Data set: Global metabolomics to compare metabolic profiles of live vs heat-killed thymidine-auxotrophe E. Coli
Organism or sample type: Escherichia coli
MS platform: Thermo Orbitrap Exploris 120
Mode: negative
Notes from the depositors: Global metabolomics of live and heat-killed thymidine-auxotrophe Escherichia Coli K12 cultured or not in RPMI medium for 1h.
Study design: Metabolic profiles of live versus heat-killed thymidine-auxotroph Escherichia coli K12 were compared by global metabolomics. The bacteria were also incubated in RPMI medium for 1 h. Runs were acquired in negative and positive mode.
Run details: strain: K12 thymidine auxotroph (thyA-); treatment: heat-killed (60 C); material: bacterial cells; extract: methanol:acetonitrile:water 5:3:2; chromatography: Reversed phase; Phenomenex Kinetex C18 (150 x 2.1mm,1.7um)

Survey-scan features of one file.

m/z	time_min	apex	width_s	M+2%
470.802	3.81	7.6e4	4	-
257.922	3.81	7.5e4	3	-
417.814	3.81	6.9e4	3	-
76.970	3.81	6.6e4	10	-
296.883	3.81	6.2e4	4	-
197.808	3.81	5.0e5	5	-
520.787	3.81	1.4e5	4	-
379.851	3.81	1.3e5	3	-
269.212	3.81	8.0e4	6	-
452.791	3.81	7.2e4	5	-
314.894	3.81	7.1e4	6	-
577.105	3.81	6.3e4	4	-
359.843	3.81	5.7e4	4	-
391.828	3.81	5.6e4	5	-
385.004	3.81	4.5e4	3	-
456.829	3.81	4.4e4	4	-
68.996	3.81	3.9e4	3	-
96.970	3.82	6.7e5	5	-
354.852	3.82	4.7e5	5	50
195.811	3.82	3.8e5	5	-
299.044	3.82	1.8e5	13	-
281.249	3.82	1.4e5	21	-
550.775	3.82	1.4e5	5	-
532.765	3.82	1.3e5	5	95
372.863	3.82	1.3e5	6	-
191.020	3.82	1.2e5	6	-
201.802	3.82	6.1e4	4	-
295.831	3.82	5.6e4	6	-
171.832	3.82	4.9e4	2	-
216.854	3.82	5.5e5	9	-
339.796	3.82	5.1e5	8	-
352.856	3.82	3.1e5	8	-
199.805	3.82	2.7e5	5	-
212.926	3.82	2.2e5	8	-
341.796	3.82	1.9e5	8	-
217.854	3.82	1.4e5	9	-
150.890	3.82	1.3e5	6	-
78.959	3.82	1.2e5	8	-
555.767	3.82	6.3e4	3	-
218.852	3.82	5.3e4	5	-
400.763	3.82	4.9e4	6	-
199.170	3.82	1.9e5	7	-
234.820	3.82	1.6e5	8	-
143.916	3.82	7.9e4	5	-
530.769	3.82	5.7e4	5	-
465.883	3.82	5.4e4	7	-
323.042	3.82	4.2e4	5	-
193.816	3.82	4.0e4	2	-
330.801	3.82	3.7e4	5	-
336.796	3.83	4.4e5	8	-
294.831	3.83	1.8e5	6	-
154.928	3.83	7.3e4	7	-
318.848	3.83	4.6e4	8	-
94.981	3.83	5.6e5	9	-
196.895	3.83	9.6e4	5	-
353.856	3.83	8.2e4	5	-
152.887	3.83	6.1e4	4	-
160.842	3.83	4.1e4	3	-
342.798	3.84	4.6e5	8	-
255.822	3.84	1.8e5	5	-
213.186	3.84	1.1e5	13	-
338.801	3.84	6.9e4	8	-
297.244	3.84	5.8e4	6	-
213.880	3.84	5.8e4	4	-
132.923	3.84	5.4e4	4	-
278.051	3.84	4.0e4	5	-
481.894	3.84	3.9e4	5	-
484.893	3.84	6.2e4	7	-
177.903	3.84	5.4e4	6	-
154.881	3.84	5.2e4	6	-
262.819	3.84	5.1e4	6	-
464.882	3.85	8.0e4	7	-
463.883	3.85	6.4e4	8	-
227.015	3.85	4.5e4	6	-
290.804	3.85	4.5e4	6	-
398.762	3.85	4.1e4	5	-
274.353	3.85	3.8e4	6	-
401.130	3.85	3.6e4	6	-
176.884	3.85	8.4e4	9	-
241.870	3.85	4.8e4	6	-
242.221	3.85	3.7e4	7	-
257.819	3.86	2.0e5	5	-
462.882	3.86	4.3e4	6	-
253.093	3.86	4.1e4	3	-
235.820	3.86	4.1e4	4	-
336.869	3.86	3.7e4	5	-
176.859	3.86	7.5e4	2	-
171.831	3.86	5.2e4	3	-
118.933	3.86	4.8e4	27	-
361.010	3.86	4.6e4	10	-
466.883	3.86	9.9e4	8	46
256.902	3.86	9.8e4	7	-
343.798	3.86	7.1e4	7	-
259.816	3.86	5.4e4	5	-
332.803	3.86	4.9e4	6	-
350.760	3.86	4.2e4	7	-
343.886	3.86	3.5e4	5	-
334.798	3.87	6.5e5	8	-
161.100	3.87	3.6e5	10	-
176.936	3.87	1.2e5	7	-
